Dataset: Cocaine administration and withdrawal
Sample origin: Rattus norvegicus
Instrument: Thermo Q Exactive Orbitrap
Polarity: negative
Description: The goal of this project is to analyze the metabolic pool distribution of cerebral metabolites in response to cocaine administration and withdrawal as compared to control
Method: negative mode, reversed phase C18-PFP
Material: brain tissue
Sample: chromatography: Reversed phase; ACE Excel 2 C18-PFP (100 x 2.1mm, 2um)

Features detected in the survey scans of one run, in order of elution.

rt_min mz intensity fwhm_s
5.16 895.3 1.6e4 1
5.16 284.4 1.5e4 3
5.16 898.0 1.2e4 3
5.16 443.2 1.2e4 5
5.16 822.6 1.2e4 1
5.16 437.2 1.1e4 3
5.16 996.7 1.1e4 2
5.16 366.0 1.0e4 2
5.16 940.2 9.4e3 2
5.16 998.4 9.1e3 6
5.16 891.8 9.1e3 5
5.16 601.3 9.1e3 2
5.16 579.4 9.0e3 4
5.16 459.4 8.9e3 3
5.16 484.2 8.8e3 2
5.16 105.0 8.7e3 1
5.16 729.7 8.4e3 3
5.16 728.7 8.0e3 8
5.16 342.2 7.6e3 2
5.16 768.3 7.3e3 6
5.16 377.2 6.7e3 8
5.16 590.3 6.2e3 2
5.16 580.2 5.9e3 4
5.16 754.4 5.8e3 7
5.16 469.3 5.7e3 4
5.17 611.3 1.7e4 1
5.17 956.2 1.4e4 3
5.17 670.9 1.2e4 2
5.17 506.6 1.1e4 1
5.17 357.3 1.0e4 3
5.17 769.5 9.5e3 2
5.17 476.5 8.9e3 3
5.17 159.0 8.7e3 1
5.17 673.4 8.6e3 7
5.17 886.4 8.3e3 4
5.17 256.7 7.9e3 1
5.17 550.7 7.8e3 4
5.17 554.8 7.7e3 3
5.17 910.6 7.5e3 4
5.17 989.5 7.4e3 5
5.17 764.2 6.9e3 4
5.17 568.2 6.0e3 3
5.17 957.5 2.8e4 3
5.17 245.0 2.0e4 2
5.17 727.2 1.9e4 2
5.17 169.0 1.2e4 2
5.17 898.7 1.2e4 5
5.17 810.8 1.1e4 4
5.17 545.0 9.7e3 5
5.17 203.1 9.0e3 3
5.17 850.6 7.8e3 9
5.17 231.3 7.4e3 3
5.17 535.4 7.3e3 3
5.17 803.1 6.4e3 3
5.17 696.3 5.9e3 2
5.18 263.2 5.0e4 2
5.18 705.2 2.8e4 2
5.18 766.6 1.9e4 2
5.18 359.3 1.6e4 4
5.18 414.3 9.1e3 6
5.18 746.7 6.8e3 3
5.18 378.4 6.6e3 4
5.18 510.5 6.0e3 4
5.19 291.3 2.7e4 2
5.19 428.2 2.5e4 2
5.19 433.3 2.4e4 4
5.19 235.2 1.9e4 4
5.19 417.2 1.3e4 3
5.19 891.4 1.3e4 5
5.19 266.3 1.2e4 4
5.19 860.0 1.0e4 3
5.19 360.3 9.9e3 3
5.19 972.5 9.4e3 3
5.19 751.8 7.5e3 2
5.19 617.1 6.1e3 2
5.20 370.1 1.3e4 2
5.20 738.5 9.6e3 7
5.20 481.3 9.3e3 2
5.20 562.8 7.6e3 5
5.20 529.4 7.5e3 4
5.20 883.8 7.4e3 6
5.20 834.6 7.2e3 5
5.20 993.6 7.1e3 7
5.20 420.3 6.7e3 4
5.20 530.3 6.6e3 4
5.20 899.7 6.5e3 3
5.20 967.2 6.4e3 8
5.20 489.4 6.0e3 7
5.20 267.3 2.0e4 2
5.20 415.1 1.7e4 2
5.20 698.5 1.7e4 3
5.20 410.4 1.6e4 2
5.20 388.1 1.4e4 2
5.20 649.0 1.2e4 3
5.20 863.4 1.1e4 2
5.20 716.7 1.1e4 4
5.20 195.2 9.8e3 4
5.20 974.2 8.5e3 3
5.20 860.4 8.4e3 4
5.20 394.0 6.8e3 6
